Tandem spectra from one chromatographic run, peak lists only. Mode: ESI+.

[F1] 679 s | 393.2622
mz: 113.002 int: 21; mz: 123.119 int: 22; mz: 133.103 int: 18; mz: 211.029 int: 17; mz: 267.163 int: 31; mz: 285.170 int: 31; mz: 303.184 int: 64; mz: 304.188 int: 15; mz: 333.242 int: 22; mz: 393.264 int: 100

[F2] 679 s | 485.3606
mz: 136.065 int: 4; mz: 165.092 int: 5; mz: 179.114 int: 5; mz: 321.268 int: 5; mz: 447.342 int: 7; mz: 482.365 int: 5; mz: 482.416 int: 8; mz: 483.370 int: 10; mz: 483.418 int: 4; mz: 485.360 int: 100

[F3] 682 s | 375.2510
mz: 95.051 int: 9; mz: 117.068 int: 15; mz: 119.081 int: 8; mz: 120.077 int: 17; mz: 128.988 int: 8; mz: 266.116 int: 8; mz: 281.297 int: 10; mz: 306.220 int: 9; mz: 310.097 int: 10; mz: 375.253 int: 100

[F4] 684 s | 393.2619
mz: 165.034 int: 6; mz: 230.989 int: 6; mz: 259.077 int: 6; mz: 267.161 int: 12; mz: 283.141 int: 6; mz: 285.171 int: 8; mz: 289.176 int: 6; mz: 303.184 int: 8; mz: 333.237 int: 10; mz: 393.262 int: 100

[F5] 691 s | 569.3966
mz: 195.138 int: 11; mz: 252.153 int: 9; mz: 270.081 int: 10; mz: 282.140 int: 10; mz: 335.191 int: 9; mz: 429.689 int: 10; mz: 475.342 int: 12; mz: 537.239 int: 10; mz: 567.293 int: 11; mz: 569.403 int: 100

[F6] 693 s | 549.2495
mz: 421.240 int: 10; mz: 433.199 int: 6; mz: 493.256 int: 9; mz: 494.262 int: 9; mz: 521.254 int: 37; mz: 522.263 int: 8; mz: 523.268 int: 11; mz: 546.496 int: 8; mz: 547.488 int: 8; mz: 549.250 int: 100

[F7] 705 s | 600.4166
mz: 109.100 int: 38; mz: 145.098 int: 43; mz: 147.083 int: 38; mz: 157.100 int: 40; mz: 165.090 int: 50; mz: 189.125 int: 47; mz: 203.147 int: 38; mz: 221.155 int: 100; mz: 303.195 int: 54; mz: 352.241 int: 76

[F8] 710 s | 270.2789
mz: 97.067 int: 19; mz: 107.086 int: 14; mz: 111.081 int: 13; mz: 137.136 int: 10; mz: 145.096 int: 14; mz: 188.120 int: 13; mz: 189.129 int: 11; mz: 213.127 int: 13; mz: 258.194 int: 12; mz: 270.279 int: 100

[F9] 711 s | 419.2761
mz: 145.101 int: 27; mz: 165.090 int: 44; mz: 225.165 int: 22; mz: 231.123 int: 26; mz: 252.128 int: 30; mz: 255.203 int: 25; mz: 257.126 int: 22; mz: 271.083 int: 21; mz: 387.392 int: 21; mz: 419.280 int: 100

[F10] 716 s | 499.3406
mz: 98.985 int: 12; mz: 140.074 int: 9; mz: 155.011 int: 34; mz: 161.135 int: 10; mz: 297.257 int: 13; mz: 339.189 int: 9; mz: 457.782 int: 10; mz: 481.368 int: 9; mz: 497.359 int: 10; mz: 499.341 int: 100

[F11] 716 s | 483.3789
mz: 123.118 int: 13; mz: 167.035 int: 13; mz: 205.015 int: 14; mz: 314.981 int: 13; mz: 383.296 int: 13; mz: 389.446 int: 12; mz: 410.340 int: 13; mz: 453.365 int: 24; mz: 481.359 int: 25; mz: 483.380 int: 100

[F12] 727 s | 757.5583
mz: 377.266 int: 81; mz: 378.270 int: 21; mz: 379.275 int: 3; mz: 403.282 int: 100; mz: 404.284 int: 25; mz: 405.288 int: 5

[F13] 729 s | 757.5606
mz: 125.020 int: 2; mz: 377.267 int: 69; mz: 378.271 int: 18; mz: 403.282 int: 100; mz: 404.287 int: 24; mz: 405.289 int: 4

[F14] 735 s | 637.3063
mz: 147.117 int: 8; mz: 327.230 int: 7; mz: 337.025 int: 36; mz: 393.086 int: 40; mz: 394.090 int: 8; mz: 525.180 int: 37; mz: 526.187 int: 19; mz: 581.244 int: 100; mz: 582.247 int: 25; mz: 637.305 int: 34

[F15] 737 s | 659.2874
mz: 209.036 int: 4; mz: 245.913 int: 4; mz: 301.139 int: 7; mz: 335.257 int: 8; mz: 381.295 int: 4; mz: 391.161 int: 5; mz: 582.247 int: 5; mz: 583.249 int: 6; mz: 657.460 int: 3; mz: 659.288 int: 100

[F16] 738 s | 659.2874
mz: 301.139 int: 10; mz: 302.144 int: 6; mz: 335.256 int: 15; mz: 345.213 int: 4; mz: 377.272 int: 4; mz: 381.301 int: 6; mz: 639.309 int: 12; mz: 657.358 int: 5; mz: 657.419 int: 6; mz: 659.287 int: 100

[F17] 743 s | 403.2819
mz: 120.081 int: 28; mz: 137.060 int: 100; mz: 138.063 int: 30; mz: 149.095 int: 11; mz: 163.076 int: 32; mz: 166.088 int: 19; mz: 177.090 int: 38; mz: 191.105 int: 13; mz: 192.110 int: 11; mz: 403.280 int: 77

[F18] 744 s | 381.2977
mz: 100.970 int: 13; mz: 113.059 int: 12; mz: 118.085 int: 13; mz: 121.063 int: 16; mz: 121.099 int: 10; mz: 131.091 int: 10; mz: 321.273 int: 10; mz: 331.212 int: 12; mz: 339.225 int: 10; mz: 381.297 int: 100

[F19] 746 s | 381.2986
mz: 109.107 int: 11; mz: 148.092 int: 8; mz: 160.120 int: 9; mz: 171.073 int: 8; mz: 197.066 int: 10; mz: 221.195 int: 10; mz: 333.212 int: 9; mz: 333.273 int: 10; mz: 379.283 int: 19; mz: 381.298 int: 100

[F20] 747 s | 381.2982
mz: 95.054 int: 13; mz: 109.107 int: 16; mz: 121.104 int: 18; mz: 253.082 int: 12; mz: 303.261 int: 14; mz: 313.199 int: 14; mz: 321.249 int: 13; mz: 331.223 int: 17; mz: 379.283 int: 75; mz: 381.299 int: 100

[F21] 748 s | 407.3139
mz: 120.079 int: 16; mz: 129.063 int: 12; mz: 131.046 int: 14; mz: 155.038 int: 13; mz: 169.027 int: 14; mz: 192.195 int: 13; mz: 266.164 int: 16; mz: 295.856 int: 14; mz: 405.293 int: 21; mz: 407.314 int: 100

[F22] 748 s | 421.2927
mz: 95.051 int: 17; mz: 149.024 int: 17; mz: 161.140 int: 15; mz: 194.104 int: 30; mz: 313.200 int: 20; mz: 400.339 int: 19; mz: 401.329 int: 20; mz: 419.263 int: 17; mz: 419.330 int: 15; mz: 421.296 int: 100

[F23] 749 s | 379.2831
mz: 113.062 int: 4; mz: 121.101 int: 7; mz: 125.024 int: 7; mz: 155.029 int: 4; mz: 184.990 int: 4; mz: 240.088 int: 4; mz: 303.267 int: 4; mz: 331.718 int: 4; mz: 337.146 int: 4; mz: 379.282 int: 100

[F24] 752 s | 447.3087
mz: 165.090 int: 25; mz: 166.095 int: 10; mz: 201.129 int: 10; mz: 204.134 int: 9; mz: 299.234 int: 14; mz: 379.276 int: 11; mz: 387.286 int: 15; mz: 388.291 int: 13; mz: 445.320 int: 13; mz: 447.310 int: 100

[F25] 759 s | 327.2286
mz: 107.082 int: 11; mz: 121.106 int: 15; mz: 122.101 int: 13; mz: 124.090 int: 9; mz: 135.117 int: 12; mz: 136.124 int: 9; mz: 148.087 int: 10; mz: 201.165 int: 9; mz: 248.240 int: 14; mz: 327.226 int: 100

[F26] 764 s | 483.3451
mz: 214.914 int: 19; mz: 227.098 int: 21; mz: 235.943 int: 23; mz: 300.981 int: 19; mz: 319.262 int: 31; mz: 320.259 int: 23; mz: 338.002 int: 18; mz: 463.358 int: 17; mz: 481.368 int: 65; mz: 483.344 int: 100

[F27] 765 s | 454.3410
mz: 164.005 int: 6; mz: 172.049 int: 13; mz: 174.064 int: 7; mz: 199.110 int: 7; mz: 213.085 int: 9; mz: 214.096 int: 6; mz: 266.969 int: 6; mz: 305.286 int: 10; mz: 306.287 int: 9; mz: 454.343 int: 100

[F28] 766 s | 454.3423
mz: 124.078 int: 9; mz: 154.915 int: 8; mz: 165.090 int: 14; mz: 172.048 int: 24; mz: 190.067 int: 11; mz: 192.923 int: 8; mz: 305.282 int: 12; mz: 360.234 int: 8; mz: 452.308 int: 10; mz: 454.343 int: 100

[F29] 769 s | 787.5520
mz: 182.054 int: 7; mz: 184.072 int: 13; mz: 282.275 int: 11; mz: 351.243 int: 10; mz: 403.281 int: 9; mz: 405.293 int: 20; mz: 406.336 int: 12; mz: 618.467 int: 9; mz: 785.526 int: 11; mz: 787.550 int: 100

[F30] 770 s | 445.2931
mz: 131.094 int: 10; mz: 147.115 int: 11; mz: 157.109 int: 10; mz: 162.910 int: 10; mz: 165.092 int: 14; mz: 271.175 int: 15; mz: 303.268 int: 12; mz: 385.269 int: 21; mz: 386.273 int: 10; mz: 445.293 int: 100

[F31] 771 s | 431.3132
mz: 95.084 int: 13; mz: 150.067 int: 17; mz: 151.076 int: 100; mz: 152.080 int: 16; mz: 163.117 int: 14; mz: 189.087 int: 10; mz: 191.106 int: 42; mz: 201.125 int: 18; mz: 414.346 int: 31; mz: 415.350 int: 22

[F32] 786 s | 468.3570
mz: 165.091 int: 8; mz: 169.887 int: 7; mz: 171.036 int: 7; mz: 184.894 int: 7; mz: 186.065 int: 20; mz: 202.060 int: 7; mz: 284.946 int: 7; mz: 305.280 int: 10; mz: 421.370 int: 7; mz: 468.360 int: 100

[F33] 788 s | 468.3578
mz: 97.103 int: 10; mz: 166.094 int: 19; mz: 186.063 int: 40; mz: 187.117 int: 11; mz: 191.144 int: 12; mz: 268.941 int: 10; mz: 305.282 int: 23; mz: 341.301 int: 10; mz: 465.371 int: 15; mz: 468.357 int: 100

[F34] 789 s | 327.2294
mz: 115.969 int: 17; mz: 149.136 int: 13; mz: 215.886 int: 17; mz: 217.882 int: 15; mz: 222.868 int: 22; mz: 230.877 int: 18; mz: 238.882 int: 18; mz: 261.896 int: 25; mz: 285.276 int: 17; mz: 327.228 int: 100

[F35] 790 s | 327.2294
mz: 95.086 int: 11; mz: 98.963 int: 18; mz: 174.855 int: 10; mz: 175.152 int: 20; mz: 202.864 int: 11; mz: 210.885 int: 26; mz: 232.858 int: 11; mz: 233.899 int: 18; mz: 256.265 int: 25; mz: 327.230 int: 100

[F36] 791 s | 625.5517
mz: 115.088 int: 100; mz: 266.998 int: 32; mz: 299.063 int: 47; mz: 355.069 int: 84; mz: 356.072 int: 31; mz: 357.311 int: 34; mz: 366.304 int: 70; mz: 383.325 int: 49; mz: 623.034 int: 49; mz: 625.555 int: 54

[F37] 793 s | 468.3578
mz: 149.141 int: 5; mz: 160.076 int: 8; mz: 186.065 int: 22; mz: 186.107 int: 5; mz: 276.044 int: 5; mz: 305.281 int: 17; mz: 343.202 int: 5; mz: 363.213 int: 7; mz: 465.366 int: 5; mz: 468.357 int: 100

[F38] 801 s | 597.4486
mz: 167.102 int: 17; mz: 209.129 int: 16; mz: 247.126 int: 27; mz: 272.174 int: 17; mz: 293.236 int: 18; mz: 316.202 int: 30; mz: 318.218 int: 27; mz: 595.375 int: 23; mz: 595.431 int: 26; mz: 597.453 int: 100

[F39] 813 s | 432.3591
mz: 151.076 int: 58; mz: 152.082 int: 27; mz: 163.112 int: 16; mz: 164.083 int: 63; mz: 176.083 int: 14; mz: 177.093 int: 15; mz: 189.091 int: 16; mz: 191.107 int: 100; mz: 192.108 int: 19; mz: 205.123 int: 25

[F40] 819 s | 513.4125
mz: 111.111 int: 3; mz: 178.119 int: 3; mz: 238.152 int: 3; mz: 252.895 int: 3; mz: 284.822 int: 3; mz: 389.335 int: 3; mz: 417.043 int: 3; mz: 511.264 int: 3; mz: 511.381 int: 3; mz: 513.412 int: 100

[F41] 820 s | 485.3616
mz: 135.113 int: 9; mz: 149.092 int: 10; mz: 151.079 int: 13; mz: 228.224 int: 16; mz: 237.046 int: 11; mz: 249.235 int: 10; mz: 382.179 int: 10; mz: 393.248 int: 11; mz: 483.347 int: 16; mz: 485.358 int: 100

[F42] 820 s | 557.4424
mz: 95.104 int: 7; mz: 165.086 int: 6; mz: 175.139 int: 8; mz: 183.133 int: 8; mz: 190.038 int: 6; mz: 199.146 int: 7; mz: 219.110 int: 7; mz: 317.246 int: 6; mz: 555.393 int: 14; mz: 557.437 int: 100

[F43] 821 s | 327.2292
mz: 130.964 int: 7; mz: 141.997 int: 8; mz: 185.151 int: 8; mz: 243.882 int: 10; mz: 244.889 int: 7; mz: 256.266 int: 12; mz: 284.292 int: 9; mz: 285.188 int: 10; mz: 325.213 int: 10; mz: 327.230 int: 100

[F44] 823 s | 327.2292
mz: 137.096 int: 11; mz: 148.099 int: 9; mz: 161.135 int: 10; mz: 188.127 int: 10; mz: 217.885 int: 14; mz: 249.182 int: 10; mz: 258.887 int: 11; mz: 263.886 int: 11; mz: 285.141 int: 10; mz: 327.229 int: 100

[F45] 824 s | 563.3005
mz: 177.165 int: 8; mz: 337.178 int: 8; mz: 339.240 int: 7; mz: 435.255 int: 9; mz: 489.254 int: 8; mz: 535.267 int: 11; mz: 535.306 int: 9; mz: 536.307 int: 13; mz: 561.407 int: 12; mz: 563.303 int: 100

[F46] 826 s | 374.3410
mz: 107.086 int: 12; mz: 109.101 int: 12; mz: 123.117 int: 12; mz: 138.088 int: 12; mz: 145.102 int: 11; mz: 156.097 int: 14; mz: 227.138 int: 13; mz: 276.160 int: 11; mz: 285.191 int: 11; mz: 374.342 int: 100

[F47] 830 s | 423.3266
mz: 109.103 int: 8; mz: 121.105 int: 11; mz: 133.100 int: 9; mz: 149.132 int: 8; mz: 164.085 int: 12; mz: 165.091 int: 100; mz: 166.095 int: 20; mz: 191.104 int: 12; mz: 203.106 int: 8; mz: 205.123 int: 18

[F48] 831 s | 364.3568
mz: 78.034 int: 12; mz: 128.057 int: 11; mz: 153.022 int: 11; mz: 161.133 int: 10; mz: 167.031 int: 11; mz: 309.694 int: 11; mz: 349.324 int: 12; mz: 362.245 int: 19; mz: 362.343 int: 22; mz: 364.357 int: 100

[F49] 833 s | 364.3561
mz: 96.054 int: 19; mz: 119.086 int: 19; mz: 136.121 int: 19; mz: 156.095 int: 20; mz: 183.184 int: 48; mz: 199.084 int: 19; mz: 207.158 int: 20; mz: 222.180 int: 18; mz: 362.343 int: 22; mz: 364.358 int: 100

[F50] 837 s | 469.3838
mz: 105.037 int: 13; mz: 107.090 int: 13; mz: 158.103 int: 13; mz: 201.165 int: 13; mz: 213.076 int: 13; mz: 224.218 int: 12; mz: 245.895 int: 12; mz: 463.538 int: 13; mz: 467.544 int: 16; mz: 469.387 int: 100

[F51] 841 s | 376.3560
mz: 109.099 int: 10; mz: 112.079 int: 10; mz: 113.081 int: 10; mz: 135.120 int: 9; mz: 172.127 int: 9; mz: 194.151 int: 10; mz: 292.262 int: 13; mz: 327.169 int: 9; mz: 374.232 int: 9; mz: 376.358 int: 100

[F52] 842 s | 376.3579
mz: 67.068 int: 13; mz: 98.984 int: 12; mz: 112.081 int: 21; mz: 128.145 int: 12; mz: 189.168 int: 11; mz: 214.882 int: 12; mz: 331.183 int: 13; mz: 331.241 int: 13; mz: 374.278 int: 13; mz: 376.359 int: 100

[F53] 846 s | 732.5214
mz: 191.034 int: 11; mz: 193.023 int: 10; mz: 205.160 int: 10; mz: 265.111 int: 10; mz: 357.282 int: 11; mz: 393.193 int: 9; mz: 454.277 int: 10; mz: 455.068 int: 12; mz: 708.279 int: 11; mz: 732.514 int: 100

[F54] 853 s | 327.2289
mz: 51.920 int: 14; mz: 115.965 int: 14; mz: 117.963 int: 12; mz: 119.092 int: 12; mz: 131.085 int: 13; mz: 233.900 int: 24; mz: 235.893 int: 16; mz: 263.891 int: 12; mz: 325.211 int: 24; mz: 327.232 int: 100

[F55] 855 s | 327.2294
mz: 115.966 int: 19; mz: 210.886 int: 23; mz: 213.880 int: 18; mz: 220.869 int: 21; mz: 238.878 int: 18; mz: 243.880 int: 15; mz: 301.190 int: 15; mz: 325.210 int: 37; mz: 325.327 int: 16; mz: 327.231 int: 100

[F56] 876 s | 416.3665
mz: 123.080 int: 8; mz: 149.098 int: 7; mz: 150.070 int: 19; mz: 151.076 int: 100; mz: 152.082 int: 16; mz: 164.084 int: 8; mz: 191.109 int: 38; mz: 199.155 int: 6; mz: 205.125 int: 7; mz: 416.367 int: 24

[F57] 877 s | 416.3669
mz: 122.073 int: 5; mz: 135.080 int: 4; mz: 150.068 int: 25; mz: 151.076 int: 100; mz: 152.081 int: 11; mz: 164.084 int: 7; mz: 177.093 int: 5; mz: 191.107 int: 14; mz: 205.122 int: 4; mz: 416.367 int: 19

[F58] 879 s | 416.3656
mz: 107.052 int: 6; mz: 150.069 int: 32; mz: 151.076 int: 100; mz: 152.083 int: 10; mz: 164.085 int: 17; mz: 173.092 int: 7; mz: 177.094 int: 8; mz: 191.109 int: 26; mz: 205.122 int: 11; mz: 416.367 int: 27

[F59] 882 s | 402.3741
mz: 95.088 int: 33; mz: 119.087 int: 20; mz: 147.115 int: 23; mz: 161.134 int: 35; mz: 165.161 int: 27; mz: 177.164 int: 24; mz: 187.146 int: 23; mz: 207.214 int: 19; mz: 369.352 int: 21; mz: 402.375 int: 100

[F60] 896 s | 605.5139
mz: 321.244 int: 38; mz: 322.251 int: 15; mz: 323.255 int: 65; mz: 324.260 int: 14; mz: 399.315 int: 12; mz: 544.449 int: 12; mz: 602.461 int: 14; mz: 603.430 int: 15; mz: 603.506 int: 22; mz: 605.512 int: 100

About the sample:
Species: Homo sapiens
Instrument: maXis
Study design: MS/MS data were collected from human stool samples in a time course study.
Material: stool
Method: maXis instrument, MS/MS
Title: Human Stool Study from Human Stool
Keywords: Human, Time Course, Stool
